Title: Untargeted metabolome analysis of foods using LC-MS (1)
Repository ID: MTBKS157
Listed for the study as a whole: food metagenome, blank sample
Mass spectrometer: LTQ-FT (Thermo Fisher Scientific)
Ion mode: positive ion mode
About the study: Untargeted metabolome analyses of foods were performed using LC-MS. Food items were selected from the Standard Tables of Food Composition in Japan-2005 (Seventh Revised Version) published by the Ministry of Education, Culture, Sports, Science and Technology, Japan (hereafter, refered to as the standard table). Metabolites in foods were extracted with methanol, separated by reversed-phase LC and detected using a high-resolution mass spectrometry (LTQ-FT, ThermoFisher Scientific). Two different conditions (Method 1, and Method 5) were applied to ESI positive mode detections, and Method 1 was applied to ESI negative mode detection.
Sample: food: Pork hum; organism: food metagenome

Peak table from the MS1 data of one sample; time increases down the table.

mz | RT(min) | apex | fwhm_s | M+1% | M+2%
1147.115 | 48.62 | 5.9e4 | 11 | - | -
1050.571 | 48.65 | 1.4e5 | 9 | - | -
1085.325 | 48.65 | 1.2e5 | 11 | 95 | -
833.451 | 48.65 | 7.9e4 | 16 | - | -
1207.143 | 48.65 | 7.3e4 | 14 | - | -
1100.231 | 48.65 | 6.6e4 | 14 | - | -
1379.615 | 48.65 | 5.7e4 | 28 | - | -
1286.798 | 48.65 | 5.1e4 | 18 | - | -
833.201 | 48.68 | 1.1e5 | 16 | 58 | -
1085.576 | 48.68 | 1.0e5 | 14 | 71 | -
992.361 | 48.68 | 6.8e4 | 18 | - | -
1053.476 | 48.71 | 1.4e5 | 24 | - | -
965.934 | 48.71 | 1.0e5 | 37 | - | -
1207.167 | 48.71 | 1.0e5 | 10 | - | -
994.890 | 48.71 | 7.2e4 | 17 | - | -
1379.187 | 48.71 | 6.1e4 | 15 | - | -
1237.627 | 48.71 | 5.9e4 | 14 | 85 | -
964.018 | 48.74 | 1.7e5 | 30 | - | -
1051.721 | 48.74 | 1.4e5 | 10 | - | -
966.031 | 48.74 | 1.0e5 | 7 | - | -
1206.911 | 48.74 | 9.7e4 | 12 | 101 | -
1158.221 | 48.74 | 9.4e4 | 38 | 119 | -
982.064 | 48.74 | 8.4e4 | 24 | - | -
1131.534 | 48.74 | 8.2e4 | 31 | - | -
1207.039 | 48.74 | 8.0e4 | 26 | - | -
1379.473 | 48.74 | 7.4e4 | 17 | - | -
1073.587 | 48.74 | 7.3e4 | 24 | - | -
1054.749 | 48.74 | 7.0e4 | 22 | - | -
1284.686 | 48.74 | 6.9e4 | 33 | - | -
980.662 | 48.74 | 6.6e4 | 44 | - | -
980.864 | 48.74 | 5.6e4 | 10 | - | -
1057.258 | 48.74 | 5.4e4 | 15 | - | -
1146.913 | 48.74 | 5.2e4 | 12 | - | -
1379.761 | 48.74 | 5.1e4 | 12 | - | -
1157.324 | 48.77 | 1.8e5 | 14 | 74 | -
1073.257 | 48.77 | 1.5e5 | 14 | - | -
963.935 | 48.77 | 1.3e5 | 23 | 168 | -
965.831 | 48.77 | 6.9e4 | 21 | - | -
1207.290 | 48.80 | 1.6e5 | 24 | - | -
1052.294 | 48.80 | 1.4e5 | 35 | - | -
1284.801 | 48.80 | 1.3e5 | 15 | 272 | -
1054.445 | 48.80 | 1.1e5 | 14 | - | -
1292.864 | 48.80 | 9.8e4 | 15 | 68 | -
1156.320 | 48.80 | 9.7e4 | 21 | - | -
890.247 | 48.80 | 8.0e4 | 26 | - | -
1287.136 | 48.80 | 6.9e4 | 30 | - | -
1293.669 | 48.80 | 6.7e4 | 14 | - | -
1158.821 | 48.80 | 6.5e4 | 55 | - | -
920.809 | 48.80 | 5.9e4 | 21 | - | -
1146.611 | 48.80 | 5.3e4 | 15 | - | -
1052.838 | 48.80 | 5.3e4 | 19 | - | -
1285.692 | 48.83 | 2.0e5 | 19 | - | -
997.580 | 48.83 | 1.4e5 | 16 | 130 | -
1293.468 | 48.83 | 1.3e5 | 16 | - | -
1293.068 | 48.83 | 1.2e5 | 14 | - | -
1157.423 | 48.83 | 1.1e5 | 24 | - | -
934.797 | 48.83 | 1.0e5 | 15 | - | -
1073.146 | 48.83 | 9.0e4 | 28 | - | -
1056.826 | 48.83 | 8.8e4 | 17 | - | -
665.387 | 48.83 | 8.0e4 | 14 | 103 | -
935.463 | 48.83 | 5.9e4 | 14 | - | -
964.520 | 48.86 | 1.1e5 | 15 | - | -
1293.268 | 48.86 | 1.1e5 | 21 | - | -
1285.801 | 48.86 | 1.0e5 | 34 | - | -
963.851 | 48.86 | 1.0e5 | 23 | - | -
890.017 | 48.86 | 1.0e5 | 30 | - | -
1189.147 | 48.86 | 9.2e4 | 10 | 88 | -
890.170 | 48.86 | 8.8e4 | 24 | - | -
1156.394 | 48.86 | 7.4e4 | 26 | - | -
1053.564 | 48.86 | 7.3e4 | 28 | 102 | -
890.323 | 48.86 | 6.5e4 | 39 | - | -
1379.328 | 48.86 | 6.3e4 | 14 | - | -
1196.534 | 48.86 | 6.3e4 | 14 | - | -
1207.539 | 48.86 | 6.3e4 | 30 | - | -
889.862 | 48.86 | 5.5e4 | 23 | - | -
889.936 | 48.88 | 1.1e5 | 14 | - | -
1189.400 | 48.88 | 9.2e4 | 10 | - | -
935.130 | 48.88 | 8.4e4 | 17 | - | -
1445.150 | 48.88 | 8.1e4 | 24 | - | -
1124.541 | 48.88 | 5.9e4 | 21 | - | -
992.597 | 48.88 | 5.1e4 | 43 | - | -
1445.274 | 48.91 | 1.5e5 | 30 | 86 | -
1158.623 | 48.91 | 1.1e5 | 17 | - | -
1139.611 | 48.91 | 9.2e4 | 27 | 58 | -
1196.159 | 48.91 | 8.3e4 | 14 | - | -
1073.034 | 48.91 | 8.2e4 | 28 | - | -
854.959 | 48.91 | 7.7e4 | 12 | - | -
1196.410 | 48.91 | 7.6e4 | 23 | - | -
1132.840 | 48.91 | 6.8e4 | 8 | - | -
1285.912 | 48.91 | 5.9e4 | 35 | - | -
934.462 | 48.91 | 5.7e4 | 16 | - | -
1139.944 | 48.91 | 5.7e4 | 12 | - | -
929.858 | 48.91 | 5.4e4 | 19 | 86 | -
1052.202 | 48.94 | 1.9e5 | 26 | 95 | -
964.436 | 48.94 | 1.7e5 | 24 | - | -
1158.525 | 48.94 | 1.3e5 | 14 | - | -
1053.112 | 48.94 | 1.3e5 | 12 | - | -
1055.383 | 48.94 | 9.0e4 | 10 | - | -
890.093 | 48.94 | 8.2e4 | 42 | - | -
992.537 | 48.94 | 7.2e4 | 16 | - | -
